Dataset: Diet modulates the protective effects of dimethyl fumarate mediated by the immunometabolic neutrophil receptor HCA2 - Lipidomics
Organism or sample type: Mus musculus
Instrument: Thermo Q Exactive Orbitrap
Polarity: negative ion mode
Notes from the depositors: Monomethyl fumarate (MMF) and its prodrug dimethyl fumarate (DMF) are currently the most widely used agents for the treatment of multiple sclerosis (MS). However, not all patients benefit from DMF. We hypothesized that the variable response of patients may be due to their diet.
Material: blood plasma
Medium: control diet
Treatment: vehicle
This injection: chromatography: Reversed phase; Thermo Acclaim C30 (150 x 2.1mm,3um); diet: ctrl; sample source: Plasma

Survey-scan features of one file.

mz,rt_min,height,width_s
1070.852,19.90,4.6e4,16
1092.903,19.94,1.3e5,11
976.836,19.94,7.4e4,19
973.751,19.99,1.5e5,11
947.735,19.99,1.1e5,11
1118.921,19.99,4.9e4,11
1066.888,20.03,6.5e4,11
796.741,20.03,5.7e4,11
752.714,20.03,3.8e4,13
686.425,20.07,1.3e5,19
676.397,20.07,1.2e5,16
714.457,20.07,8.0e4,19
1046.853,20.07,6.3e4,24
704.428,20.07,5.7e4,19
666.368,20.07,5.1e4,19
658.394,20.07,5.0e4,19
648.365,20.07,4.1e4,19
742.489,20.07,4.1e4,19
732.459,20.07,4.0e4,19
700.478,20.07,3.8e4,19
1161.881,20.07,3.7e4,24
750.735,20.07,3.6e4,11
656.886,20.12,4.2e5,11
724.874,20.12,2.5e5,13
1119.906,20.12,2.1e5,21
670.902,20.12,1.9e5,13
578.869,20.12,1.8e5,13
510.882,20.12,1.5e5,16
646.857,20.12,1.3e5,13
378.153,20.12,1.2e5,19
497.139,20.12,9.3e4,82
714.845,20.12,8.4e4,16
592.885,20.12,7.4e4,13
1187.894,20.12,6.7e4,19
537.901,20.12,6.4e4,11
605.889,20.12,6.1e4,11
580.867,20.12,6.1e4,11
701.101,20.12,6.0e4,16
660.873,20.12,5.8e4,11
630.887,20.12,5.5e4,11
1067.877,20.12,5.3e4,24
512.879,20.12,5.2e4,13
442.894,20.12,4.4e4,13
684.917,20.12,4.3e4,13
326.188,20.12,3.9e4,345
648.855,20.12,3.8e4,13
1255.880,20.12,3.7e4,16
579.573,20.12,3.6e4,123
339.200,20.16,1.1e5,440
1094.895,20.16,9.6e4,30
429.151,20.16,8.3e4,76
849.697,20.16,4.8e4,8
1451.994,20.16,4.4e4,33
1425.979,20.16,4.2e4,19
351.135,20.16,4.1e4,76
362.167,20.21,1.5e5,100
1002.851,20.25,2.3e5,11
1080.903,20.30,4.4e4,11
1390.050,20.34,1.1e5,17
978.849,20.39,4.8e5,12
925.750,20.39,3.0e5,9
899.734,20.39,2.5e5,9
593.588,20.39,4.3e4,81
949.750,20.42,2.1e5,9
975.766,20.42,1.5e5,12
294.179,20.42,4.0e4,136
1081.894,20.42,3.9e4,22
952.834,20.45,1.9e5,9
1107.906,20.45,5.2e4,27
954.849,20.49,2.9e5,12
1094.919,20.49,9.4e4,12
452.923,20.53,1.8e5,16
325.185,20.53,1.8e5,519
928.835,20.53,1.7e5,17
990.850,20.53,9.2e4,13
1427.994,20.53,7.5e4,19
578.869,20.53,7.2e4,21
1454.008,20.53,5.7e4,20
860.848,20.53,4.4e4,13
806.876,20.53,3.9e4,13
409.311,20.53,3.8e4,172
1121.921,20.58,5.7e5,21
520.910,20.58,3.7e5,16
588.898,20.58,3.1e5,16
534.926,20.58,1.5e5,16
1189.908,20.58,1.5e5,16
602.913,20.58,1.4e5,16
656.885,20.58,1.3e5,16
378.153,20.58,9.6e4,16
724.873,20.58,8.8e4,18
1257.894,20.58,7.1e4,16
670.901,20.58,6.5e4,21
510.881,20.58,6.5e4,21
316.947,20.58,6.4e4,16
384.935,20.58,6.3e4,16
565.126,20.58,6.2e4,16
1325.882,20.58,5.3e4,11
792.861,20.58,5.2e4,13
1231.879,20.58,5.1e4,13
561.561,20.58,5.0e4,11
780.745,20.58,4.9e4,11
738.889,20.58,4.9e4,13
998.877,20.58,4.9e4,13
646.857,20.58,4.2e4,13
633.113,20.58,4.2e4,13
607.604,20.58,3.8e4,73
1393.870,20.58,3.7e4,13
824.772,20.58,3.6e4,8
1095.906,20.62,4.1e5,24
1163.893,20.62,9.3e4,18
1033.845,20.62,7.2e4,11
948.861,20.62,4.4e4,13
1147.935,20.62,4.0e4,18
714.844,20.62,3.7e4,13
704.427,20.62,3.5e4,18
966.850,20.67,2.1e5,11
293.176,20.67,2.0e5,133
1069.889,20.67,6.8e4,19
438.098,20.67,5.2e4,35
974.876,20.67,3.9e4,16
951.764,20.71,8.8e4,27
977.781,20.71,5.6e4,16
901.751,20.75,5.4e5,10
927.766,20.75,4.4e5,10
1004.865,20.75,1.3e5,10
1053.885,20.75,1.3e5,10
942.850,20.75,9.2e4,18
352.853,20.75,5.4e4,19
930.850,20.80,2.4e5,16
953.780,20.80,5.6e4,16
366.869,20.80,4.6e4,19
980.866,20.84,4.8e5,14
904.835,20.84,7.6e4,13
1430.006,20.84,4.5e4,34
1456.025,20.89,5.8e4,19
520.910,20.93,5.2e5,11
588.898,20.93,4.5e5,11
956.866,20.93,3.4e5,19
452.923,20.93,2.2e5,11
534.926,20.93,2.0e5,11
656.886,20.93,2.0e5,11
602.914,20.93,1.9e5,11
724.874,20.93,1.2e5,11
510.881,20.93,1.2e5,11
578.869,20.93,1.1e5,11
670.902,20.93,1.1e5,11
466.938,20.93,1.1e5,11
378.153,20.93,1.0e5,11
1109.921,20.93,9.8e4,24
316.948,20.93,8.8e4,11
384.935,20.93,8.3e4,11
497.138,20.93,8.1e4,14
429.150,20.93,7.6e4,24
565.126,20.93,7.5e4,11
792.861,20.93,7.3e4,11
738.889,20.93,7.0e4,11
646.857,20.93,6.4e4,11
633.114,20.93,6.0e4,11
860.849,20.93,5.2e4,11
714.844,20.93,5.1e4,11
806.876,20.93,4.8e4,13
701.102,20.93,4.1e4,16
351.134,20.93,4.0e4,16
524.897,20.93,3.8e4,11
616.930,20.93,3.7e4,11
946.835,20.93,3.6e4,11
782.832,20.93,3.6e4,16
592.885,20.93,3.6e4,11
548.942,20.93,3.6e4,11
1083.905,20.98,4.7e4,21
621.619,20.98,4.1e4,98
918.850,21.02,8.0e4,11
944.865,21.02,6.9e4,24
994.881,21.02,4.0e4,19
929.782,21.07,1.5e5,11
955.797,21.07,5.0e4,16
352.853,21.07,4.8e4,24
366.869,21.07,4.2e4,24
420.841,21.07,3.7e4,22
1123.936,21.11,4.3e5,27
1191.923,21.11,8.2e4,19
932.866,21.15,2.4e5,16
958.880,21.15,2.2e5,24
1418.101,21.15,7.0e4,13
1097.920,21.20,1.1e5,24
946.882,21.29,8.0e4,14
649.651,21.29,4.5e4,71
656.886,21.38,1.4e5,11
311.169,21.38,1.1e5,423
724.874,21.38,8.4e4,11
378.154,21.38,7.9e4,11
497.139,21.38,7.5e4,11
578.870,21.38,7.4e4,11
510.882,21.38,6.7e4,11
429.151,21.38,6.5e4,11
670.902,21.38,6.2e4,11
792.862,21.38,5.8e4,14
565.126,21.38,4.9e4,11
646.858,21.38,4.7e4,11
738.890,21.38,4.5e4,11
860.850,21.38,4.0e4,14
351.135,21.38,3.9e4,11
714.845,21.38,3.8e4,14
633.114,21.38,3.7e4,17
379.157,21.38,3.6e4,11
297.153,21.38,3.6e4,270
1486.164,21.43,2.0e5,14
960.898,21.43,1.1e5,14
1111.937,21.43,4.0e4,27
1465.969,21.61,1.3e5,17
1565.962,21.61,1.2e5,17
1365.975,21.61,1.1e5,19
1665.956,21.61,1.0e5,17
1765.949,21.61,7.6e4,17
1265.981,21.61,6.8e4,132
677.683,21.61,4.5e4,60
1865.940,21.61,4.1e4,17
1053.887,21.66,6.1e4,17
1126.956,21.66,3.8e4,25
520.911,21.70,7.0e5,14
534.927,21.70,2.8e5,14
1554.228,21.70,1.2e5,14
315.042,21.70,1.2e5,104
378.154,21.70,8.7e4,14
565.127,21.70,8.4e4,14
497.139,21.70,8.2e4,14
537.901,21.70,7.3e4,11
633.115,21.70,6.9e4,11
429.151,21.70,6.9e4,17
524.898,21.70,5.9e4,11
442.895,21.70,4.1e4,11
379.157,21.70,4.1e4,17
548.943,21.70,4.0e4,14
656.887,21.75,6.2e5,8
724.875,21.75,4.1e5,8
602.915,21.75,3.8e5,14
792.862,21.75,2.9e5,8
670.903,21.75,2.7e5,11
578.870,21.75,2.6e5,11
646.858,21.75,2.4e5,8
738.890,21.75,2.2e5,8
510.882,21.75,2.0e5,11
714.846,21.75,2.0e5,8
860.850,21.75,1.7e5,11
806.878,21.75,1.6e5,8
782.833,21.75,1.3e5,11
928.838,21.75,1.3e5,8
874.866,21.75,1.1e5,11
384.936,21.75,1.0e5,14
316.948,21.75,1.0e5,14
592.886,21.75,9.8e4,14
605.889,21.75,9.7e4,8
660.874,21.75,9.4e4,8
942.853,21.75,8.7e4,11
728.861,21.75,8.6e4,8
648.856,21.75,8.0e4,8
616.930,21.75,7.8e4,14
850.821,21.75,7.7e4,11
796.849,21.75,7.0e4,8
698.875,21.75,6.9e4,11
701.102,21.75,6.8e4,11
673.877,21.75,6.6e4,8
512.879,21.75,6.6e4,14
996.826,21.75,6.5e4,14
864.837,21.75,6.2e4,11
918.809,21.75,6.2e4,11
716.843,21.75,6.1e4,8
1010.841,21.75,6.0e4,11
684.918,21.75,5.6e4,11
752.906,21.75,5.2e4,8
837.078,21.75,5.2e4,8
769.090,21.75,5.2e4,8
784.831,21.75,5.1e4,17
568.841,21.75,4.9e4,8
1064.814,21.75,4.8e4,11
704.818,21.75,4.7e4,8
986.796,21.75,4.6e4,11
636.830,21.75,4.6e4,8
766.862,21.75,4.4e4,11
820.893,21.75,4.4e4,8
932.825,21.75,3.9e4,11
1078.828,21.75,3.8e4,14
1000.810,21.75,3.7e4,11
662.871,21.75,3.6e4,17
1054.785,21.75,3.6e4,14
638.827,21.75,3.6e4,11
821.500,22.03,3.7e4,153
578.871,22.07,3.6e5,241
510.883,22.07,2.4e5,215
592.887,22.07,1.4e5,187
580.868,22.07,1.0e5,236
633.115,22.07,9.5e4,280
497.140,22.07,9.2e4,248
565.127,22.07,9.0e4,281
630.888,22.07,8.1e4,153
524.899,22.07,7.1e4,192
378.154,22.07,7.0e4,34
636.832,22.07,6.9e4,59
568.842,22.07,6.1e4,55
442.895,22.07,5.7e4,72
551.918,22.07,4.8e4,137
570.839,22.07,4.7e4,34
564.938,22.07,4.4e4,164
500.854,22.07,4.1e4,37
527.873,22.07,3.9e4,44
646.859,22.12,3.5e5,229
714.847,22.12,3.2e5,258
782.834,22.12,2.9e5,202
728.862,22.12,1.5e5,241
796.850,22.12,1.4e5,203
605.890,22.12,1.4e5,241
660.874,22.12,1.3e5,237
673.878,22.12,1.1e5,447
537.902,22.12,1.1e5,226
741.866,22.12,1.1e5,336
648.856,22.12,1.0e5,224
809.853,22.12,9.5e4,173
698.875,22.12,9.5e4,96
701.103,22.12,9.0e4,258
766.863,22.12,8.3e4,117
834.851,22.12,8.2e4,31
837.078,22.12,7.4e4,318
905.066,22.12,6.8e4,276
772.807,22.12,6.8e4,50
704.820,22.12,6.7e4,55
877.840,22.12,6.4e4,267
840.795,22.12,5.9e4,31
687.894,22.12,5.8e4,174
875.872,22.12,5.7e4,38
662.872,22.12,5.1e4,79
774.804,22.12,5.0e4,31
700.914,22.12,4.8e4,79
632.927,22.12,4.7e4,146
595.862,22.12,4.7e4,44
823.870,22.12,4.7e4,245
780.880,22.12,4.6e4,85
663.850,22.12,4.6e4,43
866.836,22.12,4.5e4,199
824.821,22.12,4.0e4,23
712.892,22.12,3.7e4,146
562.900,22.12,3.7e4,98
799.824,22.12,3.7e4,34
973.055,22.18,5.6e4,228
988.793,22.18,5.4e4,272
908.783,22.18,5.2e4,63
891.859,22.18,4.6e4,43
976.769,22.18,4.5e4,34
1041.042,22.18,4.1e4,225
918.890,22.18,4.1e4,37
842.792,22.18,4.0e4,50
1000.813,22.22,9.3e4,273
945.828,22.22,5.8e4,407
1056.780,22.22,4.2e4,198
916.856,22.22,4.1e4,31
850.822,22.27,2.3e5,244
918.810,22.27,2.0e5,223
716.844,22.27,1.1e5,203
1068.800,22.27,9.3e4,120
769.091,22.27,8.5e4,280
619.906,22.27,6.0e4,218
755.881,22.27,5.6e4,244
798.848,22.27,5.1e4,196
1013.817,22.27,5.1e4,296
848.867,22.27,5.1e4,80
706.817,22.27,4.7e4,34
970.828,22.27,4.5e4,34
878.853,22.27,4.4e4,72
850.905,22.27,4.1e4,117
715.848,22.27,4.1e4,151
731.837,22.27,4.1e4,52
959.850,22.27,3.8e4,72
1038.818,22.27,3.7e4,238
647.861,22.27,3.6e4,208
986.796,22.32,1.3e5,272
864.838,22.32,1.3e5,244
316.948,22.32,1.2e5,441
932.826,22.32,1.2e5,244
1054.783,22.32,9.5e4,236
902.840,22.32,6.4e4,36
782.915,22.32,4.0e4,143
984.844,22.32,3.9e4,38
1136.788,22.37,5.8e4,427
836.891,22.37,3.6e4,43
311.202,22.62,5.2e4,152
872.619,22.74,4.4e4,37
760.864,23.40,3.7e4,115
964.828,23.58,4.0e4,149
697.889,23.71,4.1e4,203
1465.974,23.79,8.4e4,6
1565.964,23.79,7.3e4,6
1665.961,23.79,5.7e4,6
1765.951,23.79,5.1e4,7
1122.770,23.81,5.9e4,514
998.822,23.81,4.0e4,182
1066.808,24.03,3.9e4,210
1032.815,24.03,3.6e4,120
1182.962,24.36,4.0e4,135
1250.054,24.39,3.9e4,208
1164.959,24.41,5.3e4,242
1136.927,24.41,4.9e4,283
